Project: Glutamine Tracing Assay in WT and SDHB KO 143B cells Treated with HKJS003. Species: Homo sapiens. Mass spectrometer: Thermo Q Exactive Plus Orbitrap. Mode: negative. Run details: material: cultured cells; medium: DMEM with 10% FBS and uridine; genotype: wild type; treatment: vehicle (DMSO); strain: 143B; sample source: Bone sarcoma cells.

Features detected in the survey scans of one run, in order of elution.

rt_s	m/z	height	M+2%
22	100.998	2.1e5	-
22	117.020	1.6e5	-
22	109.003	1.6e5	-
22	97.003	1.5e5	-
22	73.016	1.0e5	-
22	106.036	9.4e4	-
22	119.035	9.3e4	-
22	106.043	9.2e4	-
22	93.045	6.5e4	-
22	114.935	6.2e4	-
22	163.070	5.6e4	-
22	111.008	5.6e4	-
22	124.059	5.5e4	-
24	190.062	7.7e4	-
27	136.039	5.7e4	-
28	219.175	6.9e4	-
28	220.101	5.6e4	-
33	201.089	8.1e4	-
33	160.070	6.4e4	-
33	152.082	5.6e4	-
33	214.109	5.5e4	-
34	93.045	8.0e4	-
34	187.073	7.2e4	-
34	189.041	7.1e4	-
34	153.066	6.5e4	-
34	120.032	6.2e4	-
34	139.975	5.7e4	-
34	92.013	5.7e4	-
34	180.033	5.5e4	-
36	123.030	1.0e5	-
36	118.004	9.7e4	-
36	85.003	6.9e4	-
36	172.051	6.9e4	-
36	216.853	5.8e4	-
37	109.003	9.4e4	-
37	123.067	6.1e4	-
37	124.014	6.0e4	-
40	150.001	7.4e4	-
40	99.008	5.9e4	-
40	116.042	5.6e4	-
41	143.035	1.5e5	-
41	106.048	1.1e5	-
41	154.061	1.1e5	-
41	266.116	8.1e4	-
41	125.071	7.6e4	-
41	164.065	7.1e4	-
41	215.093	6.7e4	-
41	134.054	6.5e4	-
41	217.084	6.3e4	-
41	215.068	6.0e4	-
41	149.071	5.9e4	-
41	194.056	5.6e4	-
44	91.039	6.1e4	-
44	125.060	5.6e4	-
47	127.039	6.4e4	-
53	109.003	8.0e4	-
53	135.050	5.7e4	-
56	143.035	1.0e5	-
56	106.036	9.0e4	-
56	217.073	8.7e4	-
56	146.046	8.3e4	-
56	160.070	8.0e4	-
56	172.051	8.0e4	-
56	151.070	7.4e4	-
56	121.003	6.9e4	-
56	118.004	6.9e4	-
56	214.109	6.6e4	-
56	170.072	6.5e4	-
57	135.038	8.9e4	-
57	197.083	8.3e4	-
57	147.055	7.7e4	-
57	97.028	7.3e4	-
57	183.138	6.7e4	-
57	152.082	5.6e4	-
60	106.043	9.4e4	-
60	154.061	7.7e4	-
60	180.041	6.0e4	-
62	96.976	7.4e4	-
62	139.061	6.6e4	-
62	140.034	5.8e4	-
63	85.003	6.1e4	-
63	153.066	5.8e4	-
63	119.048	5.7e4	-
65	172.051	7.5e4	-
65	122.054	5.6e4	-
66	137.046	9.7e4	-
66	143.035	8.0e4	-
66	123.030	8.0e4	-
66	106.043	7.0e4	-
66	124.059	6.7e4	-
66	189.041	6.5e4	-
66	167.045	5.6e4	-
68	179.071	5.7e4	-
69	107.037	1.7e5	-
69	139.975	6.1e4	-
70	172.957	8.8e4	-
73	116.042	5.8e4	-
75	109.003	1.3e5	-
75	207.088	7.4e4	-
75	92.013	6.7e4	-
75	87.019	6.2e4	-
75	101.034	6.1e4	-
75	83.013	5.9e4	-
75	129.029	5.8e4	-
76	94.003	4.2e5	-
76	76.003	3.9e5	-
76	117.019	2.4e5	-
76	132.019	2.2e5	-
76	115.014	2.1e5	-
76	182.046	1.5e5	-
76	132.029	1.1e5	-
76	118.004	1.0e5	-
76	190.062	8.6e4	-
76	71.013	8.1e4	-
76	187.081	7.7e4	-
76	160.070	7.7e4	-
76	119.035	7.2e4	-
76	146.046	7.1e4	-
76	219.088	6.0e4	-
76	102.018	5.9e4	-
78	127.039	6.1e4	-
82	76.987	2.7e5	-
82	117.019	2.6e5	-
82	100.998	2.3e5	-
82	84.019	1.5e5	-
82	143.035	1.5e5	-
82	201.089	1.2e5	-
82	144.019	1.1e5	-
82	106.043	1.1e5	-
82	149.082	1.0e5	-
82	187.081	1.0e5	-
82	137.054	9.8e4	-
82	212.057	9.5e4	-
82	189.041	9.2e4	-
82	178.073	8.8e4	-
82	123.066	8.1e4	-
82	215.093	8.0e4	-
82	125.071	7.3e4	-
82	164.065	7.1e4	-
82	170.072	6.7e4	-
82	220.083	6.5e4	-
82	149.071	6.4e4	-
82	152.082	5.9e4	-
82	280.095	5.5e4	-
85	162.959	8.4e4	-
85	127.039	6.5e4	-
85	228.932	6.1e4	-
85	219.007	5.7e4	-
86	154.061	8.7e4	-
86	168.041	6.9e4	-
86	156.066	6.5e4	-
88	97.028	7.1e4	-
88	183.010	6.5e4	-
91	117.019	1.9e5	-
91	179.071	5.6e4	-
94	141.055	6.6e4	-
94	139.975	6.1e4	-
95	211.134	7.3e4	-
95	183.102	5.7e4	-
95	280.983	5.5e4	-
97	140.034	6.5e4	-
97	135.011	5.9e4	-
100	129.018	6.5e4	-
100	137.966	5.9e4	-
101	109.003	7.7e4	-
101	168.041	6.9e4	-
101	132.029	6.6e4	-
101	136.014	6.1e4	-
101	102.018	5.9e4	-
102	106.036	1.1e5	-
104	117.020	2.2e5	-
104	158.035	1.5e5	-
104	180.077	1.2e5	-
104	132.039	1.2e5	-
104	218.104	1.2e5	-
104	182.046	1.1e5	-
104	172.051	1.1e5	-
104	144.019	1.0e5	-
104	217.073	9.6e4	-
104	137.071	9.0e4	-
104	118.004	8.4e4	-
104	119.043	8.4e4	-
104	220.084	7.4e4	-
104	153.066	7.4e4	-
104	160.070	6.9e4	-
104	149.071	6.5e4	-
104	139.061	6.4e4	-
104	120.032	5.7e4	-
105	131.043	1.1e5	-
105	197.083	1.0e5	-
105	146.046	9.7e4	-
105	257.116	8.8e4	-
105	187.073	8.7e4	-
105	222.078	8.0e4	-
105	189.041	7.7e4	-
105	124.014	7.5e4	-
105	215.057	6.9e4	-
105	254.105	6.8e4	-
105	131.060	6.6e4	-
105	123.067	6.3e4	-
105	215.068	6.3e4	-
105	265.121	6.1e4	-
105	258.100	5.7e4	-
107	186.157	5.5e4	-
110	127.039	6.7e4	-
110	153.091	6.3e4	-
111	149.082	1.1e5	-
111	278.116	8.6e4	-
111	282.111	7.7e4	-
111	240.100	7.4e4	-
111	152.082	6.9e4	-
111	226.084	6.6e4	-
111	189.089	6.3e4	-
111	325.168	6.3e4	-
111	268.095	5.8e4	-
111	165.066	5.7e4	-
111	141.055	5.6e4	-
113	773.535	3.3e5	-
113	156.056	2.5e5	-
113	747.520	2.2e5	-
113	155.036	1.8e5	-
113	819.520	1.8e5	-
113	143.035	1.4e5	-
113	170.046	1.2e5	-
113	218.068	1.2e5	-
113	147.055	1.1e5	-
113	201.089	1.0e5	-
113	95.060	9.8e4	-
113	264.101	9.7e4	-
113	190.062	9.1e4	-
113	212.057	8.0e4	-
113	207.088	7.8e4	-
113	246.100	6.6e4	-
113	116.079	6.2e4	-
113	235.074	5.6e4	-
114	100.998	2.5e5	-
114	465.305	1.6e5	-
114	745.504	1.2e5	-
114	73.016	1.1e5	-
114	149.054	8.6e4	-
114	124.059	7.1e4	-
114	180.041	6.8e4	-
115	885.551	4.2e5	-
115	94.003	3.7e5	-
115	76.003	3.6e5	-
115	883.536	2.5e5	-
115	788.548	2.4e5	-
115	786.531	2.3e5	-
115	76.987	1.9e5	-
115	104.024	1.7e5	-
115	97.003	1.2e5	-
115	94.040	1.0e5	-
115	835.535	1.0e5	-
115	135.038	9.2e4	-
115	273.128	7.4e4	-
115	121.003	7.3e4	-
115	124.014	6.7e4	-
115	307.195	6.7e4	-
115	178.073	6.4e4	-
115	325.167	5.7e4	-
116	421.227	2.2e5	-
116	489.278	7.2e4	-
117	861.552	2.5e5	-
117	353.201	2.4e5	11
117	760.515	1.9e5	-
117	764.522	1.8e5	-
117	746.513	1.4e5	-
117	179.057	1.4e5	-
117	748.526	1.4e5	-
117	279.164	9.8e4	-
117	337.206	8.8e4	-
117	381.232	6.8e4	-
117	309.174	3.5e5	-
117	441.253	7.9e4	-
118	473.283	3.3e5	5
118	397.227	1.3e5	-
118	766.539	1.3e5	-
118	388.253	1.1e5	-
118	309.280	1.1e5	-
118	750.544	7.9e4	-
118	173.118	7.5e4	-
118	325.168	6.3e4	-
119	283.111	1.6e5	-
119	305.249	6.1e4	-
120	722.515	1.8e5	-
120	742.541	1.6e5	-
120	509.289	1.1e5	-
120	251.202	1.0e5	-
120	892.573	9.6e4	-
120	250.145	9.2e4	-
120	307.265	8.8e4	-
120	133.065	8.5e4	-
120	249.084	7.7e4	-
120	169.123	7.2e4	-
120	249.580	6.9e4	-
120	490.306	7.9e4	-
120	295.265	5.8e4	-
121	844.573	3.3e5	-
121	805.581	1.8e5	-
121	868.573	1.8e5	-
121	842.557	1.8e5	-
121	699.498	1.6e5	-
121	271.228	1.4e5	-
121	870.587	1.4e5	-
121	255.088	1.3e5	-
121	777.549	1.3e5	-
121	269.132	1.2e5	-
121	816.541	1.0e5	-
121	866.556	9.4e4	-
121	714.510	7.8e4	-
121	854.592	7.4e4	-
121	295.228	6.7e4	-
121	151.039	6.1e4	-
122	343.322	1.7e5	-
122	297.244	1.5e5	-
122	251.096	1.0e5	-
122	249.154	9.2e4	-
122	299.259	8.8e4	-
122	295.070	7.4e4	-
122	497.168	6.1e4	-
123	671.467	2.7e5	-
123	790.525	2.3e5	-
123	277.145	2.2e5	-
123	489.302	2.2e5	-
123	802.562	2.2e5	-
123	645.451	2.1e5	-
123	252.074	1.7e5	-
123	239.060	1.3e5	-
123	341.306	9.7e4	-
123	716.525	8.8e4	-
123	832.572	6.4e4	-
123	313.079	5.6e4	-
123	249.078	1.1e5	-
123	239.238	1.1e5	-
123	697.482	1.1e5	-
124	804.578	3.9e5	-
124	241.072	3.4e5	-
124	778.561	2.8e5	-
124	776.546	2.5e5	-
124	673.482	2.3e5	-
124	828.577	1.5e5	-
124	201.089	1.0e5	-
124	244.084	8.2e4	-
124	199.098	7.3e4	-
124	315.291	2.3e5	-
124	675.488	5.7e4	-
126	353.049	3.0e5	5
126	848.597	2.0e5	-
126	233.155	1.6e5	-
126	200.173	1.3e5	-
126	234.064	1.0e5	-
126	135.011	9.4e4	-
126	806.556	8.3e4	-
126	700.501	7.5e4	-
126	125.071	7.4e4	-
126	796.555	6.9e4	-
126	78.958	6.6e4	-
126	269.140	2.8e5	-
126	244.138	6.8e4	-
127	806.592	2.9e5	-
127	830.594	2.4e5	-
127	100.998	1.5e5	-
127	205.073	1.3e5	-
127	193.073	1.2e5	-
127	832.608	1.1e5	-
127	94.040	9.9e4	-
127	211.134	9.6e4	-
127	197.154	9.3e4	-
127	761.547	9.1e4	-
127	146.046	7.1e4	-
127	99.925	6.2e4	-
127	242.069	6.1e4	-
127	780.572	5.9e4	-
127	674.485	9.7e4	-
127	223.028	7.5e4	-
128	117.020	2.5e5	-
128	122.071	1.3e5	-
128	135.038	9.6e4	-
128	126.055	8.1e4	-
128	84.019	7.9e4	-
128	137.054	7.3e4	-
128	231.100	6.8e4	-
128	243.196	6.0e4	-
128	253.121	6.0e4	-
129	524.300	1.1e5	-
129	365.118	6.7e4	-
130	522.284	1.9e5	7
130	253.145	1.4e5	-
130	99.044	9.9e4	-
130	599.321	2.7e5	12
130	616.472	1.7e5	-
130	236.078	1.1e5	-
130	659.503	5.8e4	-
131	763.562	4.0e5	22
131	823.582	7.6e4	-
131	464.315	7.2e4	-
131	209.154	6.5e4	-
132	597.306	3.5e5	-
133	329.191	2.4e5	-
133	74.005	2.0e5	-
